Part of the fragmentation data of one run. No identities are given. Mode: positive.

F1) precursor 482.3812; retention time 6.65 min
+ [below 10%] | 133.085 271.262 467.382 227.235 315.287 199.122 195.117 239.147
++ [10-40%] | 466.380 177.110 284.177 221.136
+++ [above 40% of base peak] | 465.376 283.173

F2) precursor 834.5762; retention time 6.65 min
++ [10-40%] | 818.589 635.377 177.108 133.083 733.551 819.596 739.502 271.261 189.044 817.471 494.887
+++ [above 40% of base peak] | 737.500 817.588 738.505

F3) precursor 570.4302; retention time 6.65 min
+ [below 10%] | 265.163 271.259 372.227 283.176 315.287 555.437 183.210 221.136 161.117
++ [10-40%] | 371.225 554.432 133.083 177.111
+++ [above 40% of base peak] | 553.427

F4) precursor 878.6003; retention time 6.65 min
+ [below 10%] | 233.067 795.555 783.538 777.577 778.576 340.948 234.070 271.259 132.069
++ [10-40%] | 861.612 133.085 862.608
+++ [above 40% of base peak] | 781.528 782.527

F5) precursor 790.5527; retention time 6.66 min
+ [below 10%] | 316.288 431.271 265.164
++ [10-40%] | 177.111 133.083 775.565 693.474 221.138 315.282 591.351 694.474 271.261
+++ [above 40% of base peak] | 773.559 774.566

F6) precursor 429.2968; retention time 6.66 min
++ [10-40%] | 318.195 188.100 199.120 166.089 329.187 409.340 392.155 102.069 146.093 247.151
+++ [above 40% of base peak] | 177.112 133.083 232.126 221.139

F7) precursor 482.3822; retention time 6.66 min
+ [below 10%] | 467.380 271.261 284.175 315.290 239.148 113.130 221.138 316.291 265.158
++ [10-40%] | 466.379 177.110 133.086
+++ [above 40% of base peak] | 465.376 283.172

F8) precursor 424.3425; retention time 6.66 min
+ [below 10%] | 221.139 409.338 301.265 195.123 169.193 213.220 178.115 240.148
++ [10-40%] | 133.085 408.338 257.245 177.111
+++ [above 40% of base peak] | 407.334 239.147

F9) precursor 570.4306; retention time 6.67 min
+ [below 10%] | 221.136 555.435 372.229 309.196 315.286 271.262 327.206 283.177
++ [10-40%] | 554.433 371.225 133.085 265.161 177.110
+++ [above 40% of base peak] | 553.429

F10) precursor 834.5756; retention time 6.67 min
++ [10-40%] | 133.084 177.106 265.159 315.282 737.496 818.589 183.204 271.256 636.383 598.446 738.505 131.075 788.437
+++ [above 40% of base peak] | 817.583

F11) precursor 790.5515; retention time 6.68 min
+ [below 10%] | 219.119 397.237 693.483
++ [10-40%] | 133.084 774.563 221.137 775.567 265.161 243.228 131.070 315.288 309.190 177.107
+++ [above 40% of base peak] | 773.562

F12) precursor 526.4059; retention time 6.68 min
+ [below 10%] | 221.137 271.259 315.286 511.408 328.201 265.164 239.149 309.188 421.350
++ [10-40%] | 510.408 177.110 133.084
+++ [above 40% of base peak] | 509.402 327.198

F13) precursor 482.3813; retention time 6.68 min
+ [below 10%] | 315.291 271.258 467.383 284.176 221.134 195.121 340.205 183.209 227.236
++ [10-40%] | 466.383 133.083 177.110
+++ [above 40% of base peak] | 465.376 283.172

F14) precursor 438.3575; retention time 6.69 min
+ [below 10%] | 377.332 227.234 127.146 151.095 183.212 134.085 323.237
++ [10-40%] | 422.353 133.083 240.152 423.353 177.109
+++ [above 40% of base peak] | 239.146 421.349

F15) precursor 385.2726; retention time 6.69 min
+++ [above 40% of base peak] | 181.037 188.098 243.117 294.969 163.031 287.148 165.022 124.081 145.018 189.037 265.246 175.096 182.996 207.031

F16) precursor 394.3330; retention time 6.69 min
+ [below 10%] | 378.324 301.272 207.209 296.190 155.101 197.140
++ [10-40%] | 133.084 196.124 271.254 177.088 177.110 183.211
+++ [above 40% of base peak] | 195.120 377.324

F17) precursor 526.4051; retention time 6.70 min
+ [below 10%] | 315.287 183.209 283.173 511.407 271.260 265.162 421.349
++ [10-40%] | 133.084 510.406 177.110 221.136 328.201
+++ [above 40% of base peak] | 509.402 327.199

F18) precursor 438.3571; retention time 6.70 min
+ [below 10%] | 240.153 177.111 221.133 287.250 423.354 151.093 183.208 243.148 227.235 195.119
++ [10-40%] | 422.354 133.083
+++ [above 40% of base peak] | 421.349 239.147

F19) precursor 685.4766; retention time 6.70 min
++ [10-40%] | 105.066 397.238 265.165 227.232 341.163 683.920 309.187 683.419 271.262
+++ [above 40% of base peak] | 133.083 177.110 503.307 221.138 183.209

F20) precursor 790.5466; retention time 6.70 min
++ [10-40%] | 161.114 315.287 377.186 221.136 473.275 265.158 601.302 272.260 591.358 592.372
+++ [above 40% of base peak] | 773.559 133.083 774.565 177.089

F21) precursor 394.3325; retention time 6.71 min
+ [below 10%] | 107.069 127.145 141.162 379.327 325.200 134.091 333.296 102.067
++ [10-40%] | 133.085 378.327 196.126 177.109
+++ [above 40% of base peak] | 195.120 377.322

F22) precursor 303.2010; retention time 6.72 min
+ [below 10%] | 202.155 231.111 254.249 135.038 207.100 89.017 113.132 133.933 137.059
++ [10-40%] | 147.092 201.150 173.079 191.093
+++ [above 40% of base peak] | 145.085

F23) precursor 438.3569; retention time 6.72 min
+ [below 10%] | 221.136 195.125 183.210 227.238 423.353 127.143 315.286 134.090
++ [10-40%] | 422.352 177.110 133.085 240.152
+++ [above 40% of base peak] | 421.350 239.147

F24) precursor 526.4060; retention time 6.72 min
+ [below 10%] | 315.287 511.408 183.209 271.263 239.146 465.370 329.201
++ [10-40%] | 510.406 328.200 221.134 177.109 133.085
+++ [above 40% of base peak] | 509.402 327.199

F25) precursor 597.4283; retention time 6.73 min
++ [10-40%] | 416.254 271.261 227.234 265.163 183.208 309.187 134.088 553.426 327.201
+++ [above 40% of base peak] | 133.084 415.251 177.111 221.137 315.287

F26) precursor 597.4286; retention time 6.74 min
++ [10-40%] | 315.291 271.264 265.160 221.138 183.207 327.199 309.187 127.145 184.213 113.133
+++ [above 40% of base peak] | 133.084 177.110 415.251 105.068

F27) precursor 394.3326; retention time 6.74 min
+ [below 10%] | 151.094 133.084 243.235 183.206 197.123 135.103 161.011 141.161 127.146
++ [10-40%] | 196.122 378.327 177.112
+++ [above 40% of base peak] | 195.120 377.324

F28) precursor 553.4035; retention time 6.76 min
++ [10-40%] | 271.260 372.229 221.135 316.290 183.208 105.067 283.165 127.145 315.285 223.150 178.114
+++ [above 40% of base peak] | 371.226 177.109 133.083

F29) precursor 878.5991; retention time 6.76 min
+++ [above 40% of base peak] | 133.086 861.616 679.410 115.051 520.337 736.332 464.566 227.156 513.210 583.545 843.783 121.102 496.250 504.929

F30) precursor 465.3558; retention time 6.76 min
++ [10-40%] | 284.180 183.207 221.138 271.265 134.088 421.345 315.284 127.148 117.089 272.265 239.146
+++ [above 40% of base peak] | 283.172 133.084 177.111

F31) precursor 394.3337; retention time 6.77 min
+ [below 10%] | 196.124 177.112 151.094 178.111 379.327
++ [10-40%] | 133.084 378.326
+++ [above 40% of base peak] | 195.121 377.324

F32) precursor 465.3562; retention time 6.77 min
+ [below 10%] | 195.119 271.262 151.093 385.173 421.351 221.137 127.149 178.116
++ [10-40%] | 177.108 239.148 284.171 183.207
+++ [above 40% of base peak] | 283.172 133.085

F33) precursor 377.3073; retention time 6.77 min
+ [below 10%] | 134.092 219.851 253.169 113.130 234.094 221.153 258.998
++ [10-40%] | 133.083 196.126 151.090 177.110 178.113 244.122
+++ [above 40% of base peak] | 195.121

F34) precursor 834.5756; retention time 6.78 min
++ [10-40%] | 636.381 751.518 485.314 177.107 635.384 107.084 279.099 337.105 385.171 537.248 831.564
+++ [above 40% of base peak] | 817.594 133.087 818.588

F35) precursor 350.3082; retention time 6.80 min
+ [below 10%] | 152.099 107.071 128.148 280.976 153.101 256.241 297.200 127.149 89.057
++ [10-40%] | 133.083 334.299 183.209
+++ [above 40% of base peak] | 151.094 333.295

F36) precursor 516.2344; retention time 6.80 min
+ [below 10%] | 221.137 499.366 123.041 378.189 433.189 415.246 184.219 508.854 157.099 243.145
++ [10-40%] | 105.031 178.093 377.192
+++ [above 40% of base peak] | 177.089

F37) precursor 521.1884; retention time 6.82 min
++ [10-40%] | 105.037 253.150 373.204 219.005 340.713 283.189 367.100 130.073 182.104 243.185 116.968 187.006
+++ [above 40% of base peak] | 105.069 519.334

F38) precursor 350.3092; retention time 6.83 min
+ [below 10%] | 113.132 127.151 107.070 334.303 227.234 141.164 183.061 222.094 231.147 249.077
++ [10-40%] | 133.084 333.297 152.100
+++ [above 40% of base peak] | 151.094

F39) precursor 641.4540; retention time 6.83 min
++ [10-40%] | 221.135 271.257 117.089 265.162 161.114 460.282 134.089 178.115 315.287 135.101 222.138
+++ [above 40% of base peak] | 459.279 177.110 133.084

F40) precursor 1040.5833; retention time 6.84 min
++ [10-40%] | 551.049 113.062 699.296 252.144 1001.990 133.085 271.158 106.070 267.163 521.308
+++ [above 40% of base peak] | 251.139 105.067 131.083 595.327

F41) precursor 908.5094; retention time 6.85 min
++ [10-40%] | 479.251 225.125 906.673 287.155 226.130 199.091 177.107 788.464 892.526 200.097 207.114
+++ [above 40% of base peak] | 105.068 251.139 891.519

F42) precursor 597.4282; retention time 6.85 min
++ [10-40%] | 371.224 416.257 315.283 221.138 134.087 265.162 309.191 353.223 183.209 327.196 417.267
+++ [above 40% of base peak] | 415.249 133.083 177.109

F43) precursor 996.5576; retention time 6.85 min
++ [10-40%] | 200.102 215.083 243.115 267.179 463.251 271.139 392.147
+++ [above 40% of base peak] | 979.562 251.144 980.578 105.069 347.162 225.125 252.147

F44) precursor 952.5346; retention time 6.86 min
++ [10-40%] | 936.553 271.158 507.277 225.124 831.489 252.141 223.110 193.099 415.257
+++ [above 40% of base peak] | 251.146 105.070 331.177 935.557 121.064

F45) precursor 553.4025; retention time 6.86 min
+ [below 10%] | 131.070 509.399 537.990
++ [10-40%] | 177.112 372.228 221.134 183.210 353.218 327.198 271.262 222.144 265.158
+++ [above 40% of base peak] | 371.225 133.084

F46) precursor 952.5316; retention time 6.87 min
++ [10-40%] | 132.058 365.152 251.142 106.072 186.090 723.302 132.092
+++ [above 40% of base peak] | 105.068 225.127 935.550 329.185 523.274 375.200 419.225

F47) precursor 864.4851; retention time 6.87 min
++ [10-40%] | 225.126 252.146 743.436 845.684 226.130 848.516 477.286 661.951 681.179 154.071
+++ [above 40% of base peak] | 862.647 105.068 251.143 847.498

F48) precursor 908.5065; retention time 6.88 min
++ [10-40%] | 225.126 106.070 329.187 892.530 787.468 141.111 151.100 391.211 649.884 177.151 244.125
+++ [above 40% of base peak] | 251.138 105.068 891.512

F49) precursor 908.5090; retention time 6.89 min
+++ [above 40% of base peak] | 105.070 891.526 331.170 787.459 251.140 131.084 252.145 263.084 892.541 359.199 672.649 249.130 441.283 478.278

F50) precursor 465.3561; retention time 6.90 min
+ [below 10%] | 239.143 134.093 271.260 265.165 195.118 315.294 227.239 221.138 287.202
++ [10-40%] | 133.084 284.175 183.211
+++ [above 40% of base peak] | 283.173 177.110

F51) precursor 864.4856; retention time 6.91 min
++ [10-40%] | 133.084 225.120 435.200 251.140 377.735 259.113 848.490 250.129 283.155 407.075 131.086 261.108
+++ [above 40% of base peak] | 862.639 105.068

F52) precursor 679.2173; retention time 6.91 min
+ [below 10%] | 153.118 339.107 364.203 354.959 652.202 113.058 307.205 337.164
++ [10-40%] | 366.135 677.475 338.101 367.138
+++ [above 40% of base peak] | 365.133 337.101

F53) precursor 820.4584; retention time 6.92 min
+ [below 10%] | 131.086 398.107 106.070 199.096 449.920 561.045 187.148 479.262
++ [10-40%] | 804.463 105.069 225.125 803.475 699.397
+++ [above 40% of base peak] | 818.619

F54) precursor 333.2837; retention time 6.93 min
+ [below 10%] | 91.055 133.084 133.915 295.086 119.086 322.669 328.880 291.100 271.866
++ [10-40%] | 105.033 151.096 150.062 106.037
+++ [above 40% of base peak] | 149.058

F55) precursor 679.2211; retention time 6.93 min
+ [below 10%] | 337.258 367.142 365.331 233.064 493.351 397.215 106.036 269.129 440.732
++ [10-40%] | 366.137 677.477 338.104
+++ [above 40% of base peak] | 365.133 337.103

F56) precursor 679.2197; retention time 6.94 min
+ [below 10%] | 338.112 677.479 146.071 515.162 367.145 467.321 214.003 365.209 193.119 349.660 413.231
++ [10-40%] | 366.140
+++ [above 40% of base peak] | 365.134 337.102

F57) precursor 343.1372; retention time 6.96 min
+ [below 10%] | 106.034 165.074 119.087 340.222 301.137 144.093 341.208 163.124 185.026 195.041 300.162
++ [10-40%] | 105.032 164.077
+++ [above 40% of base peak] | 163.074

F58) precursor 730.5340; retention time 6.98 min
+++ [above 40% of base peak] | 337.101 540.401 287.253 481.369 713.540 117.087 221.143 388.193 217.124 338.107 376.152 415.303 583.439 728.412

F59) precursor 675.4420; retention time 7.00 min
+ [below 10%] | 366.138 133.084 89.061 672.521 311.685 493.309 146.091 333.192 673.939 163.076 243.098 666.972
+++ [above 40% of base peak] | 365.135 337.101

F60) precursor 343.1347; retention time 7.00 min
+ [below 10%] | 341.266 209.064 163.018 192.178 297.087 322.151 284.000 285.167 255.024 240.230
++ [10-40%] | 106.034 164.078
+++ [above 40% of base peak] | 163.074 105.031

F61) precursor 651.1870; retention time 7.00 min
+ [below 10%] | 647.465 645.440 285.276 546.825 339.709 117.093 647.420 295.690 188.106 309.202 349.771
++ [10-40%] | 338.103 644.945
+++ [above 40% of base peak] | 337.104

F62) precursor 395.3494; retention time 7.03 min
++ [10-40%] | 378.328 133.085 133.098 213.162 145.099 105.068 199.146 196.122 287.273 177.111 127.148
+++ [above 40% of base peak] | 195.121 377.325 159.116

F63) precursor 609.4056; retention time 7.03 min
++ [10-40%] | 567.359 289.159 333.184 603.404 531.365
+++ [above 40% of base peak] | 600.920 177.109 601.427 337.105 365.129 133.083 395.361 163.069 592.401

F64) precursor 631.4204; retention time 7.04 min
+ [below 10%] | 629.392 507.195 628.516 262.112 611.458 508.199 622.914 124.081 415.263
++ [10-40%] | 409.124 337.098 410.124 261.108
+++ [above 40% of base peak] | 629.232

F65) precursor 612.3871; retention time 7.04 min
++ [10-40%] | 600.920 396.365 177.082 187.142 594.222 337.101 166.091 274.179 317.210 378.238
+++ [above 40% of base peak] | 609.435 609.937 610.437 395.366

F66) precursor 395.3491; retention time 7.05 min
++ [10-40%] | 133.084 159.115 133.098 173.133 147.117 378.325 145.100 161.132 187.145 91.051 185.128 196.124
+++ [above 40% of base peak] | 195.121 377.322

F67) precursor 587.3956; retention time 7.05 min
++ [10-40%] | 584.478 582.624 97.098
+++ [above 40% of base peak] | 578.912 133.083 581.888 579.916 581.388 337.102 579.409 177.110 377.214 421.231 480.794

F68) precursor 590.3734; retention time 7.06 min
+ [below 10%] | 588.657 421.256
++ [10-40%] | 133.084 337.101 578.907 581.388 113.060 287.168 177.114 588.281 365.131
+++ [above 40% of base peak] | 587.923 587.423 588.423

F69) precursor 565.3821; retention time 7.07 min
++ [10-40%] | 559.368 177.115 124.077 560.381 232.134 337.103 225.105 285.286 317.695
+++ [above 40% of base peak] | 556.896 557.398 133.084 559.869 557.897

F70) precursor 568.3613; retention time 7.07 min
+ [below 10%] | 329.299 308.224 221.138 559.873 459.288
++ [10-40%] | 556.893 133.083 557.400 559.377 557.906 560.381
+++ [above 40% of base peak] | 565.912 565.408 566.409

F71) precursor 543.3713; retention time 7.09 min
++ [10-40%] | 133.084 536.388 518.999 337.099 501.499 538.352 537.862 541.438 329.301 329.869
+++ [above 40% of base peak] | 534.882 537.357 535.385 535.884

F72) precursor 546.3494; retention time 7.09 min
++ [10-40%] | 133.082 337.100 537.358 534.888 537.861 535.386 535.884 285.273 338.102 117.093 365.132
+++ [above 40% of base peak] | 543.896 543.398 544.400

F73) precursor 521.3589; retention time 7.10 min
++ [10-40%] | 133.083 515.353 515.843 177.107 221.144 298.164 333.189 417.234 371.794 283.141 415.761
+++ [above 40% of base peak] | 512.868 513.373 513.870

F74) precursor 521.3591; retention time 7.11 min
+ [below 10%] | 177.108 414.755 243.147 276.154 352.252 371.781 417.241 516.344
++ [10-40%] | 513.369 515.347 513.874 133.084 515.850
+++ [above 40% of base peak] | 512.870

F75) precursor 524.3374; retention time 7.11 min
++ [10-40%] | 133.085 515.852 514.372 513.870 521.208 516.354 522.334 418.258
+++ [above 40% of base peak] | 521.382 521.885 512.869 522.386 513.370 515.347

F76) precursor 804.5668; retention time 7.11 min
++ [10-40%] | 337.101 511.297 221.129 347.948 223.096 428.205 473.106 593.357 783.237 265.152 433.197 550.326
+++ [above 40% of base peak] | 591.357 592.357

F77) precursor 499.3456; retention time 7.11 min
+ [below 10%] | 492.753
++ [10-40%] | 493.336 133.083 102.065 285.279 395.227 177.089 349.769 221.140 392.749
+++ [above 40% of base peak] | 490.855 491.356 493.837 491.862

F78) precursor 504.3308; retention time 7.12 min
+ [below 10%] | 133.084 365.137 375.189 197.217 481.263 177.109
++ [10-40%] | 493.836 406.250 494.337 501.312
+++ [above 40% of base peak] | 501.848 502.346 493.333 504.326

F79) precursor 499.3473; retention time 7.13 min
+ [below 10%] | 329.301 492.361 393.247 177.110 117.095 482.845
++ [10-40%] | 491.859 493.831 133.085 177.089 392.745
+++ [above 40% of base peak] | 490.855 493.331 491.360

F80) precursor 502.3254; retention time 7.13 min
+ [below 10%] | 384.237
++ [10-40%] | 493.838 491.861 494.338 395.223 463.258 177.110 254.139
+++ [above 40% of base peak] | 490.856 499.370 493.332 499.873 491.356 500.375

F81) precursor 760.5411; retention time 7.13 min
++ [10-40%] | 743.549 758.519 221.141 333.188 397.393 744.567 301.189 161.135 227.129 445.004 306.881 421.235
+++ [above 40% of base peak] | 547.331 548.337

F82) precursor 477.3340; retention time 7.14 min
+ [below 10%] | 177.111 370.732 327.755 377.209 470.340
++ [10-40%] | 471.822 469.844 133.083 362.223 102.067 373.211
+++ [above 40% of base peak] | 468.843 469.344 471.318

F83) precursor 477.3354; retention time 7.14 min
+ [below 10%] | 133.084 470.346 177.108 370.735 373.710 362.225 254.138
++ [10-40%] | 469.345 471.822 469.845 373.207 472.318
+++ [above 40% of base peak] | 468.842 471.320

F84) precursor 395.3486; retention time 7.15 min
+++ [above 40% of base peak] | 213.162 159.116 145.099 143.085 160.116 147.115 131.084 173.128 177.085 289.284 119.085 107.083 241.189 255.210

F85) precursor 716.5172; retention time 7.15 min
++ [10-40%] | 133.082 505.307 337.097 309.195 265.163 700.550 227.000 441.275 639.334 415.250 89.057 135.116
+++ [above 40% of base peak] | 503.302 504.307

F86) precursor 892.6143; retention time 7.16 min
++ [10-40%] | 285.271 877.655 113.132 177.107 219.119 384.219 115.077 133.136 205.193 567.358
+++ [above 40% of base peak] | 875.628 133.083 876.628 221.136

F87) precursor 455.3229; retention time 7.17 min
+ [below 10%] | 450.311 348.715 199.128
++ [10-40%] | 447.326 449.808 340.207 133.082 351.199 340.708 438.319 177.110 447.832
+++ [above 40% of base peak] | 446.830 449.307

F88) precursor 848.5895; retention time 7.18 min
++ [10-40%] | 177.108 286.271 133.083 833.610 117.088 611.463 329.304 265.162 503.304 807.991 307.289 221.141
+++ [above 40% of base peak] | 831.605 832.605

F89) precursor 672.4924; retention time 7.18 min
+ [below 10%] | 205.139 264.980 287.839 397.227 178.115
++ [10-40%] | 460.283 177.108 309.187 417.189 231.123 117.084 133.081 164.075
+++ [above 40% of base peak] | 459.280

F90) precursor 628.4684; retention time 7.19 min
+ [below 10%] | 221.137 417.260 95.084 353.212 479.302 309.193 337.109 163.068 227.057
++ [10-40%] | 611.474 177.109 416.254 133.084
+++ [above 40% of base peak] | 415.252

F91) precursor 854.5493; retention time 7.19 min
+++ [above 40% of base peak] | 851.624 850.635 259.030 809.986 851.461 327.198 710.404 207.143 337.101 654.764 240.933 738.378 170.995 211.055

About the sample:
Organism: Homo sapiens
Acquired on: maXis
Study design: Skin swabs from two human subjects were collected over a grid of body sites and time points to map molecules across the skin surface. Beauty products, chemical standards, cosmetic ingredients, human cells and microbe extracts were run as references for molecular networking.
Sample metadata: material: skin swab
Study: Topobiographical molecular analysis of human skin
